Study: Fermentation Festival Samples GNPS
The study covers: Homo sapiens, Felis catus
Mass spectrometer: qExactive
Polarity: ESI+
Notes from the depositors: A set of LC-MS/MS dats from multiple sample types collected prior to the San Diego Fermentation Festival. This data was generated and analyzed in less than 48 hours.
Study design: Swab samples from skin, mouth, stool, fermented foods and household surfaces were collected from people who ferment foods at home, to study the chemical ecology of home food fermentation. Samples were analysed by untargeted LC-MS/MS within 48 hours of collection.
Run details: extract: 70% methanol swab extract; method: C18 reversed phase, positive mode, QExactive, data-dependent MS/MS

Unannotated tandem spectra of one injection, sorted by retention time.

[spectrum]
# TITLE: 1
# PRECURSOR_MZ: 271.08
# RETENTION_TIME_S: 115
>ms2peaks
142.982 -> 10
144.997 -> 7
168.961 -> 19
171.013 -> 6
196.992 -> 63
215.002 -> 7
215.070 -> 5
225.023 -> 58
225.071 -> 7
271.079 -> 100

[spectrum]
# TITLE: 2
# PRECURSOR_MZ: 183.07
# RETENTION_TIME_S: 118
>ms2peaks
113.964 -> 26
123.044 -> 100
123.080 -> 8
125.060 -> 5
131.974 -> 5
137.096 -> 8
140.047 -> 26
141.959 -> 7
155.070 -> 40
165.091 -> 8

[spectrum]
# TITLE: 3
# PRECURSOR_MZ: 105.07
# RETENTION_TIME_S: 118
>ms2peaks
103.055 -> 20
105.070 -> 100

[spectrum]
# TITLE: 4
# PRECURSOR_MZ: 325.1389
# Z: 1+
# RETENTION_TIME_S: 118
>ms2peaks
175.086 -> 5
191.081 -> 100
289.117 -> 3
307.127 -> 25

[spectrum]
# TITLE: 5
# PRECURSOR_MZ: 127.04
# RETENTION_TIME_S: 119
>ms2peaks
109.029 -> 35
109.065 -> 38
109.101 -> 100
116.966 -> 11
127.039 -> 60

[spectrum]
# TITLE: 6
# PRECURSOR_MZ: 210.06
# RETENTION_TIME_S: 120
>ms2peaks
105.002 -> 60
114.008 -> 43
119.018 -> 92
128.023 -> 78
133.033 -> 100
140.005 -> 57
142.039 -> 82
145.015 -> 24
154.020 -> 69
168.036 -> 29

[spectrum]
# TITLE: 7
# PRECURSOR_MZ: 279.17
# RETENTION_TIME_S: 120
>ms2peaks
120.081 -> 64
141.091 -> 5
149.023 -> 100
159.101 -> 4
166.086 -> 34
195.014 -> 2
221.080 -> 5
233.165 -> 2

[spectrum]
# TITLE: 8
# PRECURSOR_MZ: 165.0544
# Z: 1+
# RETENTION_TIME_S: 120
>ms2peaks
105.034 -> 4
119.049 -> 15
123.044 -> 2
141.978 -> 15
147.044 -> 100
165.054 -> 4

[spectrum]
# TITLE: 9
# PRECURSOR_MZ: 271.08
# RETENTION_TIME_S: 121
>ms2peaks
116.966 -> 5
142.982 -> 14
144.997 -> 6
168.961 -> 24
171.013 -> 7
196.992 -> 79
215.002 -> 9
225.023 -> 77
225.072 -> 12
271.078 -> 100

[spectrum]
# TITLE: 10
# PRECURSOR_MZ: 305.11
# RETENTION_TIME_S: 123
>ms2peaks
119.018 -> 24
133.033 -> 60
142.039 -> 59
145.015 -> 29
154.020 -> 71
159.031 -> 50
168.018 -> 36
168.036 -> 100
182.033 -> 70
196.049 -> 62

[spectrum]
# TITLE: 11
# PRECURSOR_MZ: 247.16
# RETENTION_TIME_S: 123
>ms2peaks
105.034 -> 5
128.107 -> 4
144.986 -> 6
155.118 -> 5
159.001 -> 9
160.133 -> 100
173.013 -> 6
173.128 -> 87
191.022 -> 12
201.125 -> 5

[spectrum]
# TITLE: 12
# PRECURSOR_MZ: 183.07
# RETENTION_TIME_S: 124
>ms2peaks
113.964 -> 19
119.086 -> 4
123.044 -> 100
123.080 -> 9
125.059 -> 5
137.096 -> 7
140.047 -> 25
141.959 -> 5
155.070 -> 37
165.091 -> 9
